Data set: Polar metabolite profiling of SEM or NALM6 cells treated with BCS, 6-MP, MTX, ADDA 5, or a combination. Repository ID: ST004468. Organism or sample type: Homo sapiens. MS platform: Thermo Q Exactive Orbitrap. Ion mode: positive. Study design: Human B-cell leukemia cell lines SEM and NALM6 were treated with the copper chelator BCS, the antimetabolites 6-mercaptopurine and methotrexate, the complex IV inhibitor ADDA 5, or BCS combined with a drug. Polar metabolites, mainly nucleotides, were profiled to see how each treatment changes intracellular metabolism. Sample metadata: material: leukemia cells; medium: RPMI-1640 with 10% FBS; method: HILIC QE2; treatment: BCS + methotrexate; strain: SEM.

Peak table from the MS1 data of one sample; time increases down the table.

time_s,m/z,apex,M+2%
167,214.090,2.1e5,-
167,253.082,1.9e5,-
167,111.075,1.9e5,-
167,207.135,1.8e5,-
167,299.123,1.8e5,-
167,212.114,1.7e5,-
168,95.060,1.5e6,-
168,130.086,2.6e5,-
168,205.120,2.1e5,-
170,188.055,7.9e5,-
171,351.082,1.6e6,-
171,784.582,1.2e6,-
171,417.020,1.2e6,-
171,746.604,1.1e6,-
171,796.619,1.1e6,-
171,809.587,1.1e6,-
171,225.087,1.1e6,-
171,768.551,1.1e6,-
171,812.611,1.1e6,-
171,170.045,1.1e6,-
171,783.571,9.0e5,-
171,343.113,9.0e5,-
171,794.603,8.3e5,-
171,283.092,8.1e5,-
171,431.036,6.8e5,-
171,718.572,6.8e5,-
171,337.103,6.3e5,-
171,268.129,5.4e5,-
171,299.087,5.4e5,-
171,278.113,4.9e5,-
171,524.097,4.8e5,-
171,196.061,4.1e5,-
171,220.072,4.0e5,-
171,233.092,4.0e5,-
171,332.331,3.2e5,-
171,285.108,2.6e5,-
171,166.050,2.3e5,-
171,277.129,2.2e5,-
171,207.076,2.0e5,-
173,102.055,1.1e6,-
173,168.096,3.8e5,-
173,136.112,1.8e5,-
174,197.123,2.0e5,-
174,232.119,2.0e5,-
174,112.059,1.9e5,-
174,190.050,1.7e5,-
176,134.071,6.6e5,-
176,74.096,6.6e5,-
176,235.130,3.8e5,-
176,243.135,3.3e5,-
176,101.107,2.9e5,-
176,96.044,2.8e5,-
176,103.050,2.7e5,-
176,186.087,2.4e5,-
176,200.103,2.4e5,-
176,227.114,2.1e5,-
176,259.130,2.0e5,-
176,219.124,2.0e5,-
176,146.092,1.8e5,-
176,203.104,1.8e5,-
177,219.098,2.7e5,-
177,245.151,2.4e5,-
177,208.155,2.1e5,-
177,150.027,1.8e5,-
177,192.113,1.6e5,-
179,166.089,3.7e5,-
179,118.050,2.8e5,-
179,157.097,2.2e5,-
179,210.087,2.1e5,-
179,174.090,2.0e5,-
179,72.044,1.6e5,-
180,80.021,3.2e5,-
180,120.048,2.9e5,-
180,133.079,1.9e5,-
180,176.106,1.8e5,-
182,134.081,2.4e5,-
182,206.066,1.8e5,-
182,226.071,1.7e5,-
183,118.086,1.7e6,-
183,227.066,1.5e6,-
183,341.043,1.4e6,-
183,212.055,1.2e6,-
183,200.055,1.1e6,-
183,114.055,7.3e5,-
183,304.299,7.0e5,-
183,211.071,4.3e5,-
183,170.118,3.9e5,-
183,355.063,2.2e5,-
183,144.982,1.8e5,-
183,237.087,1.7e5,-
183,231.098,1.5e5,-
185,371.108,4.0e5,-
185,240.080,3.8e5,-
185,363.025,2.8e5,-
185,124.072,1.8e5,-
186,107.060,1.7e6,-
186,84.056,8.7e5,-
186,207.124,4.8e5,-
186,99.068,4.7e5,-
186,269.076,4.2e5,-
186,180.113,4.1e5,-
186,124.040,3.4e5,-
186,98.068,3.1e5,-
186,228.098,2.6e5,-
186,105.045,2.2e5,-
186,836.612,2.1e5,-
186,378.075,1.9e5,-
186,355.005,1.9e5,-
186,326.106,1.6e5,-
186,299.123,1.6e5,-
186,246.170,1.5e5,-
188,100.063,1.8e6,-
188,788.614,1.8e6,-
188,271.092,1.5e6,-
188,340.113,1.4e6,-
188,396.085,9.4e5,-
188,417.020,9.1e5,-
188,100.087,8.2e5,-
188,162.103,7.1e5,-
188,297.108,5.9e5,-
188,323.033,5.9e5,-
188,288.071,5.0e5,-
188,194.092,4.4e5,-
188,246.097,4.2e5,-
188,232.108,2.9e5,-
188,253.082,2.7e5,-
188,280.129,2.5e5,-
188,744.552,2.5e5,-
188,367.059,2.3e5,-
188,309.108,2.2e5,-
188,774.598,2.2e5,-
188,226.082,2.1e5,-
188,451.026,2.1e5,-
188,813.617,1.9e5,-
188,294.108,1.9e5,-
188,126.074,1.8e5,-
188,222.087,1.7e5,-
188,305.303,1.7e5,-
188,285.094,1.6e5,-
188,324.017,1.6e5,-
188,307.038,1.5e5,-
188,128.071,1.5e5,-
189,192.087,1.5e6,-
189,130.050,5.9e5,-
189,216.087,5.0e5,-
189,168.104,2.6e5,-
189,136.063,2.5e5,-
189,298.139,1.6e5,-
192,86.073,2.5e5,-
192,111.075,2.2e5,-
194,119.082,1.4e6,-
194,101.035,1.2e6,-
194,76.039,1.2e6,-
194,115.050,1.2e6,-
194,140.071,7.2e5,-
194,327.118,5.7e5,-
194,418.070,3.8e5,-
194,112.039,3.8e5,-
194,257.113,3.2e5,-
194,460.203,2.4e5,-
194,284.124,2.2e5,-
194,239.139,1.8e5,-
194,108.044,1.7e5,-
194,142.123,1.6e5,-
195,414.114,2.4e5,-
195,172.060,2.1e5,-
197,192.124,1.7e6,-
197,194.140,6.6e5,-
197,231.135,5.0e5,-
197,210.135,5.0e5,-
197,132.066,2.7e5,-
197,166.117,1.9e5,-
197,126.087,1.9e5,-
197,255.109,1.7e5,-
197,221.114,1.5e5,-
198,179.112,2.8e5,-
198,124.101,2.5e5,-
200,232.119,3.4e5,-
200,139.062,2.7e5,-
200,210.099,2.6e5,-
200,212.114,2.2e5,-
201,139.087,1.3e6,-
201,138.055,7.5e5,-
201,196.108,6.1e5,-
201,547.059,5.5e5,-
201,185.083,4.7e5,-
201,443.092,4.4e5,-
201,127.050,4.3e5,-
201,236.114,4.2e5,-
201,156.113,3.9e5,-
201,154.061,3.9e5,-
201,222.098,3.7e5,-
201,136.051,3.6e5,-
201,212.103,3.2e5,-
201,131.060,3.2e5,-
201,181.072,3.0e5,-
201,224.103,2.8e5,-
201,207.088,2.4e5,-
201,254.113,2.4e5,-
201,211.083,2.3e5,-
